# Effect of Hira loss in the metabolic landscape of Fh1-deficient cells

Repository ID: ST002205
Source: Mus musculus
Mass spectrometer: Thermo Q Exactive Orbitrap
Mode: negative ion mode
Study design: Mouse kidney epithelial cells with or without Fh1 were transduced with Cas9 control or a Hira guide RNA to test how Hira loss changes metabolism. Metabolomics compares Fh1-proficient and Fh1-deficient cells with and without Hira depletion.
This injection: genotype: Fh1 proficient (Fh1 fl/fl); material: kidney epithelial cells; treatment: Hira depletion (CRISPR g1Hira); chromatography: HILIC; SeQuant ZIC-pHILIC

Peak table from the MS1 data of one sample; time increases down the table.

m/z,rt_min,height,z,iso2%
93.019,4.18,8.5e4,-,-
140.987,4.20,6.2e5,-,-
165.077,4.20,1.3e5,-,-
130.095,4.20,1.3e5,-,-
125.900,4.20,1.3e5,-,-
130.051,4.21,1.4e5,-,-
146.040,4.21,1.1e5,-,-
253.051,4.23,3.5e5,-,-
145.014,4.23,9.9e4,-,-
178.072,4.25,1.7e5,-,-
79.956,4.25,1.1e5,-,-
219.165,4.25,9.3e4,-,-
141.056,4.25,8.7e4,-,-
208.029,4.27,3.1e5,-,-
222.792,4.27,2.3e5,-,-
275.093,4.27,1.4e5,-,-
209.042,4.27,8.5e4,-,-
130.082,4.29,4.5e5,-,-
328.156,4.29,3.2e5,1,-
386.183,4.29,2.7e5,1,-
307.167,4.29,1.4e5,-,-
144.067,4.29,9.3e4,-,-
342.135,4.31,2.5e5,-,-
80.917,4.31,2.2e5,-,-
325.157,4.31,1.8e5,-,-
195.045,4.31,1.4e5,-,-
341.176,4.31,1.4e5,-,-
355.099,4.31,1.1e5,-,-
130.127,4.31,1.1e5,-,-
139.052,4.31,8.4e4,-,-
144.030,4.33,4.9e5,-,-
224.791,4.33,1.7e5,-,-
130.094,4.33,1.4e5,-,-
167.054,4.33,1.0e5,-,-
130.093,4.35,4.2e5,-,-
130.083,4.35,3.9e5,-,-
304.053,4.35,3.8e5,-,-
130.083,4.35,3.8e5,-,-
71.014,4.35,2.7e5,-,-
132.092,4.35,2.3e5,-,-
125.900,4.35,1.3e5,-,-
84.045,4.35,1.1e5,-,-
176.844,4.35,8.8e4,-,-
74.025,4.37,7.6e5,-,-
381.204,4.37,6.2e5,1,-
98.025,4.37,3.6e5,-,-
126.020,4.37,3.5e5,-,-
317.140,4.37,1.1e5,-,-
220.793,4.39,1.5e5,-,-
189.077,4.39,1.1e5,-,-
361.038,4.41,1.3e5,-,-
79.956,4.41,8.6e4,-,-
104.035,4.43,3.3e5,-,-
357.135,4.43,1.5e5,-,-
123.971,4.43,1.1e5,-,-
70.030,4.43,1.0e5,-,-
148.050,4.45,2.6e5,-,-
146.051,4.45,1.9e5,-,-
127.051,4.45,8.8e4,-,-
283.069,4.45,8.4e4,-,-
146.041,4.47,2.2e5,-,-
293.100,4.47,1.8e5,-,-
267.074,4.47,1.4e5,-,-
397.989,4.49,1.7e5,-,-
141.075,4.49,1.2e5,-,-
317.079,4.49,1.2e5,-,-
146.041,4.50,2.1e5,-,-
147.043,4.50,1.1e5,-,-
110.000,4.50,9.9e4,-,-
176.003,4.50,8.7e4,-,-
136.992,4.52,7.1e5,-,-
461.161,4.52,2.0e5,-,-
137.025,4.52,1.7e5,-,-
350.121,4.52,1.3e5,-,-
126.987,4.52,1.2e5,-,-
173.082,4.52,1.2e5,-,-
227.093,4.54,2.2e5,-,-
172.993,4.54,1.6e5,-,-
115.921,4.54,1.5e5,-,-
319.077,4.56,6.1e5,1,-
324.006,4.56,5.2e5,1,-
399.987,4.56,3.4e5,1,-
178.816,4.56,1.9e5,-,-
337.088,4.56,1.9e5,-,-
194.119,4.56,1.5e5,-,-
188.037,4.56,1.5e5,-,-
530.256,4.56,1.3e5,-,-
210.932,4.56,1.0e5,-,-
366.000,4.56,1.0e5,-,-
317.125,4.56,8.3e4,-,-
266.152,4.56,8.3e4,-,-
192.034,4.58,3.9e5,-,-
80.917,4.58,2.6e5,-,-
78.919,4.58,2.5e5,-,-
367.119,4.58,1.7e5,-,-
132.868,4.58,1.5e5,-,-
99.056,4.58,1.3e5,-,-
214.071,4.58,1.3e5,-,-
201.041,4.58,9.8e4,-,-
244.032,4.58,9.1e4,-,-
180.813,4.58,8.9e4,-,-
269.104,4.60,3.3e5,-,-
266.064,4.60,3.0e5,-,-
208.935,4.60,2.0e5,-,-
297.095,4.60,1.6e5,-,-
377.034,4.60,1.3e5,-,-
419.012,4.60,1.3e5,-,-
106.041,4.60,1.3e5,-,-
325.185,4.60,1.3e5,-,-
344.151,4.60,8.9e4,-,-
221.150,4.60,8.8e4,-,-
186.077,4.60,8.8e4,-,-
255.088,4.60,8.6e4,-,-
194.906,4.62,6.9e5,-,-
265.149,4.62,5.8e5,-,-
323.009,4.62,5.6e5,1,-
173.057,4.62,4.2e5,-,-
359.133,4.62,3.9e5,1,16
100.041,4.62,3.2e5,-,-
116.929,4.62,2.7e5,-,-
244.095,4.62,2.6e5,-,-
239.093,4.62,2.5e5,-,-
296.115,4.62,2.1e5,-,-
282.994,4.62,2.0e5,-,-
224.093,4.62,1.7e5,-,-
272.884,4.62,1.1e5,-,-
225.025,4.62,1.1e5,-,-
418.188,4.62,1.0e5,-,-
110.976,4.62,9.5e4,-,-
164.039,4.62,8.7e4,-,-
449.179,4.62,8.5e4,-,-
173.046,4.64,6.2e5,-,-
310.130,4.64,2.5e5,-,-
284.992,4.64,1.5e5,-,-
176.817,4.64,1.4e5,-,-
155.002,4.64,1.1e5,-,-
127.040,4.64,1.0e5,-,-
260.130,4.64,9.6e4,-,-
444.200,4.66,4.4e5,1,-
219.099,4.66,3.5e5,-,-
195.906,4.66,1.0e5,-,-
167.054,4.66,9.7e4,-,-
121.051,4.68,5.5e5,-,-
172.001,4.68,1.1e5,-,-
199.098,4.68,1.1e5,-,-
79.956,4.68,8.7e4,-,-
93.035,4.70,1.0e6,-,-
244.120,4.70,1.3e5,-,-
223.029,4.70,1.0e5,-,-
231.088,4.70,8.4e4,-,-
166.047,4.70,8.3e4,-,-
411.091,4.72,1.4e5,-,-
125.900,4.74,1.3e5,-,-
79.956,4.76,8.9e4,-,-
219.165,4.78,9.2e4,-,-
412.075,4.80,8.3e4,-,-
429.155,4.85,2.1e5,1,-
225.065,4.87,2.7e5,-,-
625.260,4.87,1.9e5,-,-
225.056,4.87,1.3e5,-,-
392.127,4.87,1.2e5,-,-
336.899,4.87,1.2e5,-,-
256.095,4.87,1.0e5,-,-
115.004,4.89,7.5e5,-,-
116.051,4.89,1.2e5,-,-
407.173,4.91,1.6e5,-,-
640.244,4.91,1.3e5,1,-
125.900,4.91,1.1e5,-,-
204.080,4.91,9.6e4,-,-
219.187,4.93,8.6e4,-,-
455.026,4.93,8.4e4,-,-
113.036,4.97,7.4e5,-,-
155.047,4.97,9.8e4,-,-
93.035,4.99,1.1e6,-,-
83.025,4.99,8.9e4,-,-
330.991,5.05,3.9e5,-,-
228.019,5.07,9.8e4,-,-
166.062,5.07,9.1e4,-,-
113.036,5.09,8.1e5,-,-
137.036,5.11,1.8e5,-,-
309.060,5.15,1.3e5,-,-
274.105,5.20,1.4e5,-,-
125.900,5.20,1.1e5,-,-
107.934,5.20,9.7e4,-,-
80.917,5.22,2.2e5,-,-
180.034,5.28,4.8e5,1,-
259.130,5.28,2.6e5,-,-
167.054,5.28,1.0e5,-,-
219.187,5.28,9.3e4,-,-
125.900,5.30,1.1e5,-,-
146.083,5.32,3.3e5,-,-
354.000,5.32,2.1e5,-,-
320.048,5.32,8.5e4,-,-
106.041,5.34,8.9e4,-,-
152.996,5.36,2.1e5,-,-
76.970,5.38,2.2e5,-,-
219.187,5.38,9.8e4,-,-
116.067,5.40,1.1e5,-,-
243.063,5.42,8.2e5,1,-
215.024,5.42,7.7e5,1,6
